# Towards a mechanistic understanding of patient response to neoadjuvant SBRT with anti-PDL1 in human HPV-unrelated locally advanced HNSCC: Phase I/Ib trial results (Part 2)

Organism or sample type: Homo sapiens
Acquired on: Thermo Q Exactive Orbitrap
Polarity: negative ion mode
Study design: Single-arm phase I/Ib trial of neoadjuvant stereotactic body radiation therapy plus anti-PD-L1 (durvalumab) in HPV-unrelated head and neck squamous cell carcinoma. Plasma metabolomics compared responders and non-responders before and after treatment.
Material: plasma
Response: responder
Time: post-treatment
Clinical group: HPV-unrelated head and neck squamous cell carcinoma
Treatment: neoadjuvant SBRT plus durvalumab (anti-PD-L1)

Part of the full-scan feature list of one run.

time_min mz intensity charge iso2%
3.61 274.085 3.5e4 - -
3.61 253.048 3.3e4 - -
3.61 180.018 4.2e4 - -
3.61 226.060 4.0e4 - -
3.61 214.060 3.6e4 - -
3.63 173.029 3.2e4 - -
3.64 162.077 8.0e4 - -
3.64 189.088 3.2e4 - -
3.64 240.052 2.6e4 - -
3.65 293.127 3.7e4 - -
3.66 239.105 9.2e4 - -
3.66 110.023 2.8e4 - -
3.67 127.016 4.6e4 - -
3.67 136.998 3.7e4 - -
3.67 237.089 2.1e5 - -
3.67 174.077 1.6e5 - -
3.67 137.034 9.6e4 - -
3.67 229.084 9.2e4 - -
3.67 216.088 8.6e4 - -
3.67 279.111 8.1e4 - -
3.67 249.089 7.0e4 - -
3.67 228.052 6.9e4 - -
3.67 251.105 6.0e4 - -
3.67 243.100 5.8e4 - -
3.67 119.060 5.7e4 - -
3.67 228.088 5.3e4 - -
3.67 218.068 5.3e4 - -
3.67 100.003 5.1e4 - -
3.67 149.082 4.9e4 - -
3.67 215.104 4.6e4 - -
3.67 157.027 4.5e4 - -
3.67 255.100 4.3e4 - -
3.67 291.111 4.2e4 - -
3.67 172.014 3.9e4 - -
3.67 175.036 3.9e4 - -
3.67 830.592 3.8e4 - -
3.67 173.029 3.8e4 - -
3.67 254.116 3.8e4 - -
3.67 533.406 3.6e4 - -
3.67 100.022 3.6e4 - -
3.67 203.093 3.4e4 - -
3.67 215.057 3.3e4 - -
3.67 86.023 3.1e4 - -
3.67 131.060 3.1e4 - -
3.67 231.042 2.9e4 - -
3.68 134.058 1.8e5 - -
3.68 252.100 1.6e5 - -
3.68 84.027 1.3e5 - -
3.68 177.077 9.8e4 - -
3.68 227.104 8.8e4 - -
3.68 509.361 7.0e4 - -
3.68 204.088 4.9e4 - -
3.68 276.100 4.5e4 - -
3.68 520.393 4.2e4 - -
3.69 268.095 3.8e4 - -
3.70 166.025 4.0e4 - -
3.70 191.093 3.6e4 - -
3.70 151.014 3.2e4 - -
3.70 206.031 2.7e4 - -
3.70 114.008 1.7e5 - -
3.70 256.059 3.9e4 - -
3.70 96.031 3.7e4 - -
3.71 329.269 1.4e5 - -
3.71 379.252 1.4e5 - -
3.71 613.559 6.2e4 - -
3.71 134.022 5.3e4 - -
3.71 172.070 5.1e4 - -
3.71 109.027 4.2e4 - -
3.71 104.000 3.6e4 - -
3.71 122.054 3.5e4 - -
3.72 248.069 1.2e5 - -
3.72 198.053 6.5e4 - -
3.72 145.022 5.8e4 - -
3.72 117.044 5.6e4 - -
3.72 196.038 4.6e4 - -
3.72 189.060 4.6e4 - -
3.72 131.023 4.3e4 - -
3.72 132.043 4.2e4 - -
3.72 197.065 3.9e4 - -
3.72 268.059 3.9e4 - -
3.72 197.070 3.6e4 - -
3.72 134.011 3.6e4 - -
3.76 309.280 5.6e4 - -
3.76 533.406 3.4e4 - -
3.76 794.547 2.4e4 - -
3.76 519.390 1.2e5 1 -
3.76 554.302 1.1e5 - -
3.76 854.592 8.9e4 1 -
3.76 722.514 6.9e4 1 -
3.76 351.203 6.0e4 - -
3.76 116.034 4.9e4 - -
3.76 748.528 4.4e4 1 -
3.76 636.261 2.8e4 - -
3.76 130.956 2.7e4 - -
3.77 102.955 2.0e5 - -
3.77 88.003 1.4e5 - -
3.77 134.046 1.3e5 - -
3.77 154.946 1.2e5 - -
3.77 818.592 1.2e5 1 -
3.77 844.607 1.1e5 1 28
